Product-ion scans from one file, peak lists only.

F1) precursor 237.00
dominant (50-100%) at m/z 68.0000; 109.0000.
minor (0-10%) at m/z 43.0000; 45.0000; 47.0000; 54.0000; 55.0000; 59.0000; 74.0000; 75.0000; 83.0000; 85.0000; 87.0000; 91.0000; 99.0000; 100.0000; 101.0000; 113.0000; 115.0000; 116.0000; 143.0000; 144.0000; 159.0000; 187.0000.

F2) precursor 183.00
dominant (50-100%) at m/z 45.0000; 47.0000; 57.0000; 75.0000; 79.0000; 89.0000; 90.0000; 117.0000; 118.0000; 133.0000.
intermediate (10-50%) at m/z 42.0000; 43.0000; 50.0000; 59.0000; 85.0000.

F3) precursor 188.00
dominant (50-100%) at m/z 43.0000; 54.0000; 55.0000; 66.0000; 69.0000; 75.0000; 77.0000; 78.0000; 79.0000; 80.0000; 82.0000; 83.0000; 93.0000; 106.0000; 107.0000; 109.0000; 136.0000; 137.0000; 138.0000.
intermediate (10-50%) at m/z 49.0000; 50.0000; 51.0000; 52.0000; 61.0000; 76.0000; 105.0000.
minor (0-10%) at m/z 53.0000.

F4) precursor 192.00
dominant (50-100%) at m/z 44.0000; 55.0000; 87.0000; 88.0000; 131.0000; 142.0000.
intermediate (10-50%) at m/z 41.0000; 42.0000; 43.0000; 45.0000; 56.0000; 59.0000; 74.0000; 113.0000; 115.0000; 116.0000.

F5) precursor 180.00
dominant (50-100%) at m/z 41.0000; 45.0000; 70.0000; 71.0000; 87.0000; 98.0000; 115.0000; 116.0000; 130.0000.
intermediate (10-50%) at m/z 43.0000; 55.0000; 56.0000; 59.0000.

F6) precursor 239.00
dominant (50-100%) at m/z 71.0000; 75.0000; 87.0000; 101.0000; 102.0000; 129.0000; 130.0000; 133.0000; 157.0000; 161.0000; 162.0000; 189.0000.
intermediate (10-50%) at m/z 41.0000; 45.0000; 55.0000; 57.0000; 59.0000; 69.0000; 113.0000; 115.0000.

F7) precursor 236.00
dominant (50-100%) at m/z 68.0000.
minor (0-10%) at m/z 40.0000; 41.0000; 43.0000; 45.0000; 47.0000; 53.0000; 55.0000; 59.0000; 69.0000; 75.0000; 81.0000; 83.0000; 97.0000; 98.0000; 99.0000; 101.0000; 112.0000; 113.0000; 126.0000; 127.0000; 129.0000; 156.0000; 157.0000; 158.0000; 184.0000; 185.0000; 186.0000.

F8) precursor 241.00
dominant (50-100%) at m/z 43.0000.
intermediate (10-50%) at m/z 191.0000.
minor (0-10%) at m/z 42.0000; 45.0000; 47.0000; 55.0000; 56.0000; 58.0000; 59.0000; 70.0000; 72.0000; 74.0000; 75.0000; 86.0000; 91.0000; 100.0000; 101.0000; 103.0000; 127.0000; 128.0000; 146.0000; 159.0000; 160.0000; 176.0000.

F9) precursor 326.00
dominant (50-100%) at m/z 57.0000; 71.0000; 85.0000; 129.0000; 130.0000; 131.0000; 167.0000; 170.0000; 185.0000; 201.0000; 244.0000; 276.0000.
intermediate (10-50%) at m/z 43.0000; 77.0000; 102.0000; 103.0000; 115.0000; 128.0000.

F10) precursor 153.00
dominant (50-100%) at m/z 41.0000; 43.0000; 53.0000; 55.0000; 56.0000; 58.0000; 71.0000; 72.0000; 73.0000; 74.0000; 83.0000; 103.0000.
intermediate (10-50%) at m/z 45.0000; 57.0000; 59.0000; 61.0000; 62.0000; 69.0000; 75.0000; 89.0000; 90.0000; 91.0000.

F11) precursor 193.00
dominant (50-100%) at m/z 46.0000; 68.0000.
intermediate (10-50%) at m/z 85.0000; 97.0000.
minor (0-10%) at m/z 40.0000; 41.0000; 43.0000; 45.0000; 54.0000; 55.0000; 57.0000; 58.0000; 59.0000; 69.0000; 70.0000; 71.0000; 79.0000; 83.0000; 87.0000; 98.0000; 99.0000; 100.0000; 114.0000; 115.0000; 116.0000; 126.0000; 127.0000; 143.0000.

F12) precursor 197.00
dominant (50-100%) at m/z 44.0000.
minor (0-10%) at m/z 42.0000; 43.0000; 45.0000; 54.0000; 56.0000; 57.0000; 59.0000; 60.0000; 86.0000; 87.0000; 88.0000; 100.0000; 114.0000; 115.0000; 116.0000; 132.0000; 147.0000.

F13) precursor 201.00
dominant (50-100%) at m/z 65.0000; 89.0000; 90.0000; 91.0000; 92.0000; 118.0000; 119.0000; 150.0000; 151.0000.
intermediate (10-50%) at m/z 50.0000; 51.0000; 59.0000; 62.0000; 63.0000.

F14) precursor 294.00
dominant (50-100%) at m/z 55.0000; 67.0000; 70.0000; 82.0000; 84.0000; 98.0000; 102.0000; 110.0000; 114.0000; 124.0000; 125.0000; 126.0000; 128.0000; 130.0000; 140.0000; 141.0000; 142.0000; 143.0000; 152.0000; 153.0000; 154.0000; 156.0000; 157.0000; 185.0000; 212.0000; 213.0000; 244.0000.
intermediate (10-50%) at m/z 44.0000.

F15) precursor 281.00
dominant (50-100%) at m/z 44.0000; 56.0000; 68.0000; 69.0000; 70.0000; 77.0000; 82.0000; 84.0000; 85.0000; 91.0000; 101.0000; 102.0000; 111.0000; 114.0000; 126.0000; 127.0000; 128.0000; 129.0000; 139.0000; 142.0000; 143.0000; 147.0000; 171.0000; 186.0000; 198.0000; 230.0000; 231.0000.
intermediate (10-50%) at m/z 96.0000.

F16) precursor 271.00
dominant (50-100%) at m/z 44.0000; 45.0000; 46.0000; 58.0000; 98.0000; 113.0000; 141.0000.
minor (0-10%) at m/z 55.0000; 56.0000; 68.0000; 69.0000; 70.0000; 71.0000; 83.0000; 84.0000; 114.0000; 142.0000; 143.0000; 144.0000; 146.0000; 147.0000; 148.0000; 160.0000; 162.0000; 173.0000; 174.0000; 189.0000; 221.0000.

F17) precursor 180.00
dominant (50-100%) at m/z 42.0000; 43.0000; 44.0000; 56.0000; 58.0000; 60.0000; 74.0000; 76.0000; 88.0000; 89.0000; 101.0000; 102.0000; 129.0000; 130.0000.
intermediate (10-50%) at m/z 55.0000; 59.0000; 69.0000; 70.0000; 86.0000; 98.0000.
minor (0-10%) at m/z 96.0000.

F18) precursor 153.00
dominant (50-100%) at m/z 42.0000; 43.0000; 56.0000; 58.0000; 59.0000; 102.0000; 103.0000.
intermediate (10-50%) at m/z 70.0000.

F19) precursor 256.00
dominant (50-100%) at m/z 74.0000; 78.0000; 91.0000; 92.0000; 102.0000; 103.0000; 104.0000; 105.0000; 115.0000; 117.0000; 118.0000; 119.0000; 121.0000; 128.0000; 129.0000; 131.0000; 132.0000; 134.0000; 144.0000; 146.0000; 147.0000; 161.0000; 162.0000; 163.0000; 177.0000; 178.0000; 179.0000; 206.0000.

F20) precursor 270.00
dominant (50-100%) at m/z 109.0000; 122.0000; 133.0000; 134.0000; 135.0000; 146.0000; 147.0000; 149.0000; 150.0000; 151.0000; 159.0000; 161.0000; 162.0000; 163.0000; 164.0000; 169.0000; 173.0000; 175.0000; 177.0000; 180.0000; 183.0000; 187.0000; 189.0000; 201.0000; 203.0000; 207.0000; 217.0000; 220.0000.

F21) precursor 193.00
dominant (50-100%) at m/z 40.0000; 41.0000; 53.0000; 55.0000; 69.0000; 98.0000; 99.0000; 100.0000; 126.0000; 127.0000; 128.0000; 143.0000.
intermediate (10-50%) at m/z 59.0000; 67.0000; 68.0000; 85.0000.

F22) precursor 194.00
dominant (50-100%) at m/z 43.0000; 55.0000; 56.0000; 60.0000; 72.0000; 73.0000; 74.0000; 84.0000; 97.0000; 101.0000; 102.0000; 111.0000; 113.0000; 114.0000; 115.0000; 125.0000; 142.0000; 143.0000; 144.0000.
intermediate (10-50%) at m/z 54.0000; 59.0000; 71.0000; 83.0000; 87.0000; 88.0000; 99.0000; 100.0000; 112.0000.

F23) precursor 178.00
dominant (50-100%) at m/z 40.0000; 41.0000; 43.0000; 53.0000; 55.0000; 69.0000; 70.0000; 71.0000; 98.0000; 99.0000; 100.0000; 126.0000; 127.0000; 128.0000.
intermediate (10-50%) at m/z 59.0000; 66.0000; 67.0000; 68.0000; 96.0000.

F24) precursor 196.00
dominant (50-100%) at m/z 82.0000; 84.0000.
minor (0-10%) at m/z 42.0000; 45.0000; 47.0000; 55.0000; 58.0000; 59.0000; 75.0000; 76.0000; 79.0000; 85.0000; 87.0000; 101.0000; 113.0000; 114.0000; 116.0000; 117.0000; 118.0000; 146.0000.

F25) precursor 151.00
dominant (50-100%) at m/z 41.0000; 43.0000; 55.0000; 56.0000; 57.0000; 58.0000; 59.0000; 73.0000; 75.0000; 85.0000; 86.0000; 87.0000; 88.0000; 101.0000.
intermediate (10-50%) at m/z 42.0000; 69.0000; 74.0000.

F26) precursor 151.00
dominant (50-100%) at m/z 41.0000; 55.0000; 56.0000; 57.0000; 58.0000; 59.0000; 73.0000; 75.0000; 85.0000; 86.0000; 87.0000; 88.0000; 101.0000.
intermediate (10-50%) at m/z 42.0000; 43.0000; 74.0000.

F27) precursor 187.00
dominant (50-100%) at m/z 57.0000; 71.0000; 91.0000; 92.0000; 135.0000; 136.0000; 137.0000.
intermediate (10-50%) at m/z 50.0000; 51.0000; 74.0000; 75.0000; 76.0000; 77.0000; 78.0000; 105.0000; 106.0000.

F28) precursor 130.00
dominant (50-100%) at m/z 41.0000; 53.0000; 59.0000; 60.0000; 73.0000; 78.0000; 79.0000; 80.0000.
intermediate (10-50%) at m/z 43.0000; 49.0000; 50.0000; 51.0000; 52.0000; 75.0000; 76.0000.

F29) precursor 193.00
dominant (50-100%) at m/z 43.0000; 68.0000.
minor (0-10%) at m/z 44.0000; 47.0000; 55.0000; 56.0000; 57.0000; 58.0000; 59.0000; 69.0000; 70.0000; 71.0000; 72.0000; 80.0000; 82.0000; 84.0000; 85.0000; 99.0000; 100.0000; 101.0000; 102.0000; 112.0000; 113.0000; 115.0000; 128.0000; 129.0000; 142.0000; 143.0000.

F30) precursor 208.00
dominant (50-100%) at m/z 43.0000; 53.0000.
minor (0-10%) at m/z 44.0000; 54.0000; 55.0000; 56.0000; 57.0000; 59.0000; 60.0000; 67.0000; 70.0000; 71.0000; 73.0000; 76.0000; 79.0000; 86.0000; 87.0000; 96.0000; 97.0000; 98.0000; 102.0000; 113.0000; 114.0000; 115.0000; 130.0000; 131.0000; 146.0000; 158.0000.

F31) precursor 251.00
dominant (50-100%) at m/z 47.0000; 53.0000; 58.0000; 59.0000; 71.0000; 72.0000; 73.0000; 75.0000; 98.0000; 99.0000; 100.0000; 101.0000; 102.0000; 113.0000; 115.0000; 128.0000; 129.0000; 130.0000; 131.0000; 138.0000; 146.0000; 156.0000; 157.0000; 158.0000; 163.0000; 188.0000; 201.0000.
intermediate (10-50%) at m/z 45.0000.

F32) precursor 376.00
dominant (50-100%) at m/z 107.0000; 121.0000; 151.0000; 326.0000.
intermediate (10-50%) at m/z 85.0000; 113.0000; 127.0000.
minor (0-10%) at m/z 43.0000; 55.0000; 56.0000; 57.0000; 59.0000; 71.0000; 84.0000; 87.0000; 115.0000; 116.0000; 143.0000.

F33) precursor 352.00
dominant (50-100%) at m/z 186.0000; 187.0000; 202.0000; 203.0000; 218.0000; 219.0000; 235.0000; 250.0000; 251.0000; 252.0000; 267.0000; 269.0000; 270.0000; 300.0000; 301.0000; 302.0000.
intermediate (10-50%) at m/z 66.0000; 82.0000; 94.0000; 98.0000; 106.0000; 108.0000; 110.0000; 139.0000; 154.0000; 155.0000; 156.0000; 171.0000.

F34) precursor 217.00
dominant (50-100%) at m/z 43.0000; 92.0000.
minor (0-10%) at m/z 41.0000; 42.0000; 54.0000; 55.0000; 59.0000; 66.0000; 67.0000; 70.0000; 71.0000; 78.0000; 79.0000; 80.0000; 90.0000; 91.0000; 93.0000; 104.0000; 107.0000; 108.0000; 114.0000; 121.0000; 122.0000; 123.0000; 135.0000; 164.0000; 166.0000; 167.0000.

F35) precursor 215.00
dominant (50-100%) at m/z 78.0000; 79.0000; 91.0000; 92.0000; 102.0000; 103.0000; 104.0000; 105.0000; 106.0000; 107.0000; 131.0000; 133.0000; 164.0000; 165.0000.
intermediate (10-50%) at m/z 50.0000; 51.0000; 52.0000; 59.0000; 63.0000; 65.0000; 74.0000; 75.0000; 76.0000; 77.0000; 89.0000.

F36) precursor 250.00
dominant (50-100%) at m/z 44.0000; 48.0000; 51.0000; 82.0000; 83.0000; 84.0000.
intermediate (10-50%) at m/z 56.0000; 57.0000; 85.0000.
minor (0-10%) at m/z 41.0000; 42.0000; 43.0000; 55.0000; 58.0000; 59.0000; 60.0000; 73.0000; 74.0000; 75.0000; 79.0000; 80.0000; 87.0000; 88.0000; 89.0000; 101.0000; 102.0000; 116.0000; 200.0000.

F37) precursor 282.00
dominant (50-100%) at m/z 46.0000; 48.0000; 81.0000; 116.0000; 125.0000; 133.0000; 137.0000; 144.0000; 157.0000; 180.0000; 182.0000.
intermediate (10-50%) at m/z 154.0000.
minor (0-10%) at m/z 57.0000; 96.0000; 104.0000; 108.0000; 111.0000; 113.0000; 131.0000; 153.0000; 155.0000; 163.0000; 166.0000; 169.0000; 173.0000; 201.0000; 207.0000; 232.0000.

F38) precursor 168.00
dominant (50-100%) at m/z 45.0000.
intermediate (10-50%) at m/z 55.0000; 79.0000; 117.0000; 118.0000.
minor (0-10%) at m/z 50.0000; 51.0000; 52.0000; 53.0000; 61.0000; 62.0000; 63.0000; 66.0000; 73.0000; 76.0000; 78.0000; 85.0000; 86.0000; 87.0000; 89.0000; 90.0000; 91.0000; 115.0000; 116.0000.

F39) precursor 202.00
dominant (50-100%) at m/z 43.0000; 47.0000.
intermediate (10-50%) at m/z 144.0000; 145.0000.
minor (0-10%) at m/z 44.0000; 55.0000; 56.0000; 58.0000; 68.0000; 69.0000; 79.0000; 80.0000; 85.0000; 88.0000; 98.0000; 102.0000; 103.0000; 104.0000; 109.0000; 110.0000; 112.0000; 114.0000; 115.0000; 127.0000; 128.0000; 134.0000; 137.0000; 152.0000.

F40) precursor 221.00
dominant (50-100%) at m/z 43.0000.
intermediate (10-50%) at m/z 144.0000; 145.0000.
minor (0-10%) at m/z 55.0000; 57.0000; 58.0000; 67.0000; 69.0000; 70.0000; 71.0000; 74.0000; 81.0000; 84.0000; 85.0000; 88.0000; 96.0000; 97.0000; 102.0000; 103.0000; 112.0000; 114.0000; 115.0000; 125.0000; 128.0000; 135.0000; 147.0000; 148.0000; 171.0000.

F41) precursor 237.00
dominant (50-100%) at m/z 42.0000; 55.0000; 56.0000; 68.0000; 69.0000; 70.0000; 80.0000; 82.0000; 84.0000; 85.0000; 101.0000; 128.0000; 129.0000; 146.0000; 187.0000.
intermediate (10-50%) at m/z 41.0000; 45.0000; 54.0000; 59.0000; 67.0000; 103.0000.

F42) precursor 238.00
dominant (50-100%) at m/z 41.0000; 53.0000; 55.0000; 58.0000; 59.0000; 71.0000; 72.0000; 73.0000; 75.0000; 87.0000; 88.0000; 99.0000; 100.0000; 101.0000; 115.0000; 117.0000; 127.0000; 128.0000; 145.0000; 158.0000; 159.0000; 160.0000; 186.0000; 187.0000; 188.0000.
intermediate (10-50%) at m/z 74.0000; 98.0000; 155.0000.

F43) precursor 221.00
dominant (50-100%) at m/z 43.0000.
minor (0-10%) at m/z 41.0000; 42.0000; 45.0000; 52.0000; 55.0000; 59.0000; 60.0000; 70.0000; 74.0000; 84.0000; 85.0000; 86.0000; 87.0000; 88.0000; 100.0000; 102.0000; 103.0000; 113.0000; 128.0000; 143.0000; 144.0000; 145.0000; 160.0000; 161.0000; 171.0000.

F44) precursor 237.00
dominant (50-100%) at m/z 42.0000; 56.0000; 57.0000; 74.0000; 75.0000; 84.0000; 88.0000; 89.0000; 100.0000; 101.0000; 103.0000; 117.0000; 118.0000; 119.0000; 128.0000; 129.0000; 146.0000; 159.0000; 160.0000; 161.0000; 187.0000.
intermediate (10-50%) at m/z 58.0000; 70.0000; 85.0000; 86.0000; 87.0000; 127.0000; 156.0000.

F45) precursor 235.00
dominant (50-100%) at m/z 43.0000; 68.0000.
minor (0-10%) at m/z 41.0000; 42.0000; 53.0000; 55.0000; 59.0000; 65.0000; 66.0000; 67.0000; 71.0000; 74.0000; 82.0000; 83.0000; 97.0000; 98.0000; 101.0000; 111.0000; 116.0000; 139.0000; 143.0000; 144.0000; 160.0000; 161.0000; 166.0000; 175.0000; 176.0000; 185.0000.

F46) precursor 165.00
dominant (50-100%) at m/z 42.0000; 43.0000; 54.0000; 55.0000; 56.0000; 57.0000; 59.0000; 67.0000; 69.0000; 70.0000; 71.0000; 73.0000; 75.0000; 81.0000; 82.0000; 83.0000; 87.0000; 88.0000; 89.0000; 97.0000; 99.0000; 100.0000; 101.0000; 115.0000.
intermediate (10-50%) at m/z 41.0000; 45.0000; 53.0000; 74.0000.

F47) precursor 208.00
dominant (50-100%) at m/z 44.0000.
minor (0-10%) at m/z 45.0000; 55.0000; 56.0000; 57.0000; 58.0000; 69.0000; 70.0000; 73.0000; 82.0000; 83.0000; 88.0000; 98.0000; 99.0000; 101.0000; 102.0000; 114.0000; 115.0000; 116.0000; 117.0000; 118.0000; 126.0000; 127.0000; 129.0000; 130.0000; 131.0000; 157.0000; 158.0000.

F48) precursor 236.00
dominant (50-100%) at m/z 47.0000.
intermediate (10-50%) at m/z 97.0000; 143.0000; 152.0000; 185.0000; 186.0000.
minor (0-10%) at m/z 56.0000; 68.0000; 69.0000; 73.0000; 80.0000; 82.0000; 83.0000; 84.0000; 85.0000; 98.0000; 101.0000; 111.0000; 113.0000; 117.0000; 123.0000; 124.0000; 125.0000; 128.0000; 137.0000; 147.0000; 153.0000; 175.0000.

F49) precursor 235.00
dominant (50-100%) at m/z 43.0000.
intermediate (10-50%) at m/z 116.0000.
minor (0-10%) at m/z 55.0000; 56.0000; 57.0000; 59.0000; 68.0000; 70.0000; 81.0000; 84.0000; 86.0000; 88.0000; 98.0000; 102.0000; 114.0000; 117.0000; 121.0000; 131.0000; 142.0000; 144.0000; 145.0000; 155.0000; 158.0000; 159.0000; 167.0000; 173.0000; 174.0000; 185.0000.

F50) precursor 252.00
dominant (50-100%) at m/z 43.0000; 55.0000; 56.0000; 68.0000; 70.0000; 71.0000; 84.0000; 96.0000; 98.0000; 101.0000; 114.0000; 115.0000; 141.0000; 142.0000; 143.0000; 146.0000; 155.0000; 170.0000; 174.0000; 175.0000; 201.0000; 202.0000.
intermediate (10-50%) at m/z 41.0000; 74.0000; 100.0000; 103.0000; 110.0000; 169.0000.

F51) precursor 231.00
dominant (50-100%) at m/z 43.0000.
minor (0-10%) at m/z 54.0000; 66.0000; 78.0000; 83.0000; 91.0000; 92.0000; 93.0000; 94.0000; 95.0000; 97.0000; 103.0000; 105.0000; 109.0000; 110.0000; 119.0000; 120.0000; 121.0000; 135.0000; 137.0000; 138.0000; 148.0000; 149.0000; 152.0000; 165.0000; 166.0000; 180.0000; 181.0000.
